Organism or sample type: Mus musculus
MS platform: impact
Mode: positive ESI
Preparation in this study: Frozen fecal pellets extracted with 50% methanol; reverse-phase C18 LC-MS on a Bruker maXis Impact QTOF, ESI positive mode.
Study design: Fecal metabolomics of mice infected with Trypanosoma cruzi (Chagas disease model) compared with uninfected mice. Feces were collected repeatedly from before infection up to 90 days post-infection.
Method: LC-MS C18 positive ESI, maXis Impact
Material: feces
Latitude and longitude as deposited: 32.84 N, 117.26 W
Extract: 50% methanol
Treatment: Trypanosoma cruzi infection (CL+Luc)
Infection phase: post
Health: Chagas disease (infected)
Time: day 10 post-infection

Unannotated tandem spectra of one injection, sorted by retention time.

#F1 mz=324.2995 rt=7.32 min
mass;Height
95.091;100
306.282;98
81.075;67
109.106;51
307.271;33
93.075;33
133.106;28
67.061;25
121.106;25
107.091;23
135.121;22
79.060;22
91.059;21
119.090;20
147.122;20
105.075;18
123.122;18
161.138;17
186.227;14
263.242;14
175.153;14
69.076;13
149.137;13
62.068;13
97.108;11
83.091;11
137.138;10
97.069;10
245.230;9
110.110;8
163.152;8
308.270;7
96.095;7
111.084;6
151.153;6
98.065;6

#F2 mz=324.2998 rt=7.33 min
mass;Height
95.091;100
306.283;80
81.076;77
186.226;49
109.106;48
93.075;33
67.061;31
307.270;27
133.105;23
91.060;22
119.090;21
79.060;21
107.090;21
121.106;19
62.067;19
123.121;18
147.121;18
105.075;18
83.091;17
135.121;16
161.137;15
263.242;14
69.076;13
137.137;10
149.137;10
98.066;10
175.152;8
245.230;8
163.154;7
151.153;7
82.080;7
97.070;7
97.106;6
96.093;5
308.271;5
134.109;5

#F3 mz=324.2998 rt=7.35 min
mass;Height
186.226;100
95.091;27
81.075;23
306.282;20
109.106;16
184.210;10
93.075;9
307.269;9
67.061;8
79.059;7
133.106;7
187.229;7
91.059;7
107.090;7
121.107;6
119.090;6
123.121;6
105.075;5
147.121;5
83.091;4

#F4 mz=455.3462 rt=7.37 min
mass;Height
115.041;100
165.094;31
133.106;20
147.122;19
95.090;19
453.264;14
149.018;14
151.079;13
105.072;12
161.135;11
135.120;11
189.168;11
159.122;10
121.105;10
109.109;9
201.165;9
363.298;9
453.339;9
107.092;8

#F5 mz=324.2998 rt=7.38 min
mass;Height
186.226;100
184.210;11
81.076;8
95.091;8
187.229;6
306.282;6

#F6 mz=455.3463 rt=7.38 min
mass;Height
115.042;100
363.288;22
165.094;20
95.093;17
109.103;16
147.121;15
453.267;13
208.144;12
453.298;12
173.137;12
187.148;9
263.209;9

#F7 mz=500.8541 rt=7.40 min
mass;Height
467.310;100
499.345;64
131.075;42
467.813;39
498.366;27
117.096;14
498.329;13
468.315;12
259.142;11
389.253;11
122.033;9
443.262;9

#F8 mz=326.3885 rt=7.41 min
mass;Height
186.226;100
187.229;15
184.210;11
81.075;5
95.091;4

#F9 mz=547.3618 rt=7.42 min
mass;Height
184.077;100
236.078;98
117.096;78
433.244;76
491.289;74
175.135;70
545.367;60
544.367;57
375.198;52
131.074;49
87.050;46
213.132;33
518.343;33
103.048;30
317.160;29
135.108;29
331.210;28
523.333;28
341.310;27

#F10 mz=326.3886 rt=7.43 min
mass;Height
186.226;100
187.230;12
184.211;11
95.090;7
81.075;5

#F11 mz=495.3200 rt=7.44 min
mass;Height
493.298;100
131.075;96
492.284;60
98.989;50
155.016;37
191.107;29
165.096;24
477.326;24

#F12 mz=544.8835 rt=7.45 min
mass;Height
543.363;100
115.082;57
236.077;51
131.076;47
175.140;47
117.095;44
543.315;39

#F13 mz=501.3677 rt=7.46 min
mass;Height
499.375;100
467.310;20
498.365;14
467.826;12
117.096;10
93.075;9
131.073;8
87.050;7
109.102;7
157.105;7

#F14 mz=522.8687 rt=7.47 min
mass;Height
341.305;100
389.217;94
117.095;93
184.077;92
496.332;75
447.260;73
117.060;54
81.075;54
496.840;50
175.137;47
383.186;43
354.301;41
165.096;39

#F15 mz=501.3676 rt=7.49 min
mass;Height
499.375;100
499.344;55
467.313;17
485.314;12

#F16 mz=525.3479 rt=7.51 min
mass;Height
341.307;100
496.325;45
496.827;35
184.081;29
331.180;24
371.206;23
98.990;21
505.294;21
383.182;20

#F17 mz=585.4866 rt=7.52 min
mass;Height
279.235;100
297.245;26
583.359;22
280.238;21
261.225;20
583.862;16
131.075;15
95.091;11
109.106;11
253.220;10
217.199;10
235.209;9
149.139;8
147.122;8
567.464;8
121.105;8
137.137;7
165.095;7
135.121;7
243.215;7
81.076;7
262.228;6
161.137;6
547.348;6
123.122;5
298.248;5
209.158;4

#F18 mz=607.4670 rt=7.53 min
mass;Height
165.095;100
337.236;44
131.075;14
338.241;12
605.374;11
166.099;9
177.132;7
605.869;6
293.213;5
429.375;5
306.078;5

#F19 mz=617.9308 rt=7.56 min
mass;Height
175.137;100
117.095;83
233.178;41
463.257;30
540.010;29
389.253;29
615.383;28
115.080;25
131.075;24
157.127;21
87.049;21
255.164;19
103.044;19
291.219;17
558.016;16
157.108;16
591.887;15
99.087;15
579.336;15
347.169;15
148.008;14
331.215;14
584.393;14
614.455;13

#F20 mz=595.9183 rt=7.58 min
mass;Height
117.096;100
175.136;46
87.049;32
313.199;31
157.129;27
233.180;26
108.090;26
477.271;24
535.305;22
115.080;22
103.043;22
99.085;20
569.381;19
593.351;19
403.359;18
462.267;18
361.186;18
147.068;16
205.109;16
193.066;15
562.371;14
303.142;14
419.234;13
447.289;12
592.406;12
186.130;11
389.249;11
457.326;11
563.379;11
123.046;10
175.059;10
157.099;10
291.227;9
545.362;9
214.122;9

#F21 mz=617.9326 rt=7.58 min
mass;Height
117.095;100
175.137;44
616.337;27
103.044;23
233.180;19
521.289;19
157.127;18
99.085;17
540.006;17
405.213;16
558.025;16
255.162;14
163.099;13
331.215;13
591.388;12
389.257;11
89.065;11
579.335;11
584.387;11
118.097;11
165.092;11
87.047;10
322.269;10
291.218;10
614.396;9
186.127;9
133.090;9
131.075;9
108.092;9
115.081;8
615.414;8
157.107;8
463.255;8
289.124;8
614.912;8

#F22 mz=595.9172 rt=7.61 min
mass;Height
175.136;100
117.096;82
103.044;81
593.352;80
186.129;66
419.232;64
233.175;62
477.266;61
157.107;52
99.085;51
115.079;51
389.257;50
535.311;49
361.184;44
151.078;42
147.071;41
447.299;40
569.384;38
462.273;38
157.126;37
371.241;36
594.351;36
131.076;36
569.869;30
87.048;28
303.144;26
545.359;26
313.204;22
81.036;22
337.264;21
123.120;19

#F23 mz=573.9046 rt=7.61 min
mass;Height
117.096;100
276.069;86
103.044;71
375.198;59
433.243;57
175.135;48
87.048;46
549.327;42
313.203;39
317.163;37
547.360;36
491.282;35
115.080;33
99.085;31
233.175;27
131.079;21
447.297;21
550.324;21
322.110;20
389.253;19
161.085;17
572.337;17
176.142;17
371.231;17
108.091;16
545.366;16
217.195;15
226.086;14
234.178;14
151.114;13
259.122;13
487.326;13
313.169;13

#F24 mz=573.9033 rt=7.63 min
mass;Height
117.097;100
433.242;95
276.067;77
103.043;74
175.136;71
233.178;45
157.124;43
389.253;43
491.287;41
375.205;32
549.323;32
547.362;32
99.087;31
317.162;28
81.036;23
226.082;22
313.202;22
161.084;19
137.112;19
87.050;18
390.253;18
547.850;18
550.332;17
492.284;17
571.383;16
132.052;15
214.087;15

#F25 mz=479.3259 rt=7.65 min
mass;Height
395.254;100
165.094;59
187.040;23
327.194;20
147.120;19
315.235;14
121.107;14

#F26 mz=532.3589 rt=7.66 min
mass;Height
496.333;100
496.834;64
131.074;44
117.095;32
175.135;28
403.235;17
99.087;17
108.090;17
497.334;16
313.201;15

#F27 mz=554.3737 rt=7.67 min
mass;Height
525.358;100
175.137;89
117.095;75
505.300;74
117.058;69
447.252;65
389.218;55
197.116;49
87.049;45
551.360;45
313.206;41
525.841;41
118.100;35
526.357;33
385.182;32

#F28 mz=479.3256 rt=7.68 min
mass;Height
395.261;100
327.195;57
165.094;50
396.262;30
461.309;19
328.198;15
191.112;10
231.145;9
149.101;8
177.094;7
109.105;6
187.154;6
462.313;6
203.085;6
205.125;6
187.037;6

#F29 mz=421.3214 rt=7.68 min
mass;Height
165.095;100
205.125;23
145.106;14
147.120;11
201.167;11
119.091;9
203.183;8
135.120;8
159.117;7
173.137;7
166.098;7
136.082;7
161.138;7
137.098;7
105.075;6
179.111;6
206.129;5
191.107;5
148.127;5
109.106;5
120.094;5
199.117;4
189.163;4

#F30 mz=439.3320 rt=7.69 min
mass;Height
165.096;100
205.126;41
147.120;28
135.121;28
161.137;21
177.095;20
203.183;20
109.106;19
133.106;18
119.090;18
166.099;16
107.091;16
95.091;16
231.142;15
123.121;15
159.122;15
121.106;14
105.075;13
149.102;12
187.152;11
201.171;10
149.137;10
81.077;9
145.108;9
189.129;9
185.138;8
175.152;7
203.112;7
136.124;7
139.081;7
232.144;7
187.116;6
151.114;5
219.139;5
257.156;5
123.049;5

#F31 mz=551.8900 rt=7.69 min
mass;Height
117.094;100
447.284;62
525.349;59
389.210;57
389.254;47
505.298;46
331.176;46
447.260;46
117.061;45
87.050;42
133.090;39
175.138;39
525.854;35
233.175;31

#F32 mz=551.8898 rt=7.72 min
mass;Height
117.096;100
175.135;100
389.216;81
505.298;77
525.859;71
313.203;66
447.261;63
525.352;63
331.177;41
448.256;39
116.074;36
157.108;35
117.064;34

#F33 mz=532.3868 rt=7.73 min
mass;Height
532.392;100
87.049;22
175.137;17
117.097;14
496.834;12

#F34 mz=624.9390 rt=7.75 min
mass;Height
622.031;100
623.034;21
131.076;13
175.136;12
540.003;11
117.095;9
591.389;7
477.992;6
233.179;5
558.016;4

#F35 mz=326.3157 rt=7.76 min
mass;Height
308.296;100
309.286;71
95.091;47
121.106;37
135.122;31
81.076;28
109.105;25
93.076;25
83.091;24
79.061;17
107.090;16
97.106;15
149.139;15
186.226;14
69.077;12
67.062;10
111.086;10
111.124;10
91.060;9
137.136;8
96.094;7
151.153;7
247.244;7
310.278;6
62.067;6
98.064;5
97.069;5
123.120;5

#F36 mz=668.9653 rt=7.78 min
mass;Height
348.289;100
117.095;24
665.446;17
175.136;17
233.178;10
87.049;10
103.044;8
157.125;8
157.108;7
665.954;6
389.256;6
115.081;5
186.129;5
507.284;5
565.320;5
642.427;5
349.293;4
99.086;4

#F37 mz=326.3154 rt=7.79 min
mass;Height
308.297;100
309.281;95
135.121;39
83.092;35
121.107;35
95.090;33
109.106;31
107.090;27
69.076;26
81.076;25
97.107;23
149.137;22
62.067;22
123.122;19
93.076;19
247.245;14
67.061;12
310.280;11
98.065;10
265.254;10
186.223;9
111.122;9
79.061;7
91.059;6
95.050;5
105.049;5
107.055;5
139.113;5
153.133;5
136.129;5

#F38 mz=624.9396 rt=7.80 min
mass;Height
622.028;100
117.096;30
175.139;19
623.036;17
103.044;15
419.228;11
540.009;9
477.274;8
233.175;7
157.128;7
535.309;7
87.051;6
108.089;6
99.086;5
598.397;5
593.353;5
361.186;5
477.991;5
147.068;5
115.082;5
389.254;4
558.019;4

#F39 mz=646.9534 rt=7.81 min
mass;Height
117.096;100
233.179;79
471.384;75
175.136;72
115.081;60
103.045;51
87.051;42
521.293;40
643.424;38
637.382;35
99.086;34
313.201;34
463.254;32
389.256;26
163.103;25
405.211;25
131.075;23
644.451;23
157.127;22
579.332;21
157.109;21
347.173;20
472.386;20
118.100;17
209.106;17
643.929;17
331.205;17
108.092;17
165.093;17
522.295;17
348.295;17
371.243;16
291.217;15
620.910;15
186.128;15
620.409;15

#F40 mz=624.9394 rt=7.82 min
mass;Height
622.030;100
117.095;26
175.138;18
623.033;17
540.002;12
103.045;10
419.228;10
99.085;9
535.307;9
361.187;9
157.128;8
87.049;8
233.179;7
477.264;6
205.109;6
389.250;6
598.396;6
477.992;6
593.355;6
598.901;5
115.081;5
108.091;5
331.211;5
119.074;4
147.069;4
621.426;4
157.108;4
475.993;4
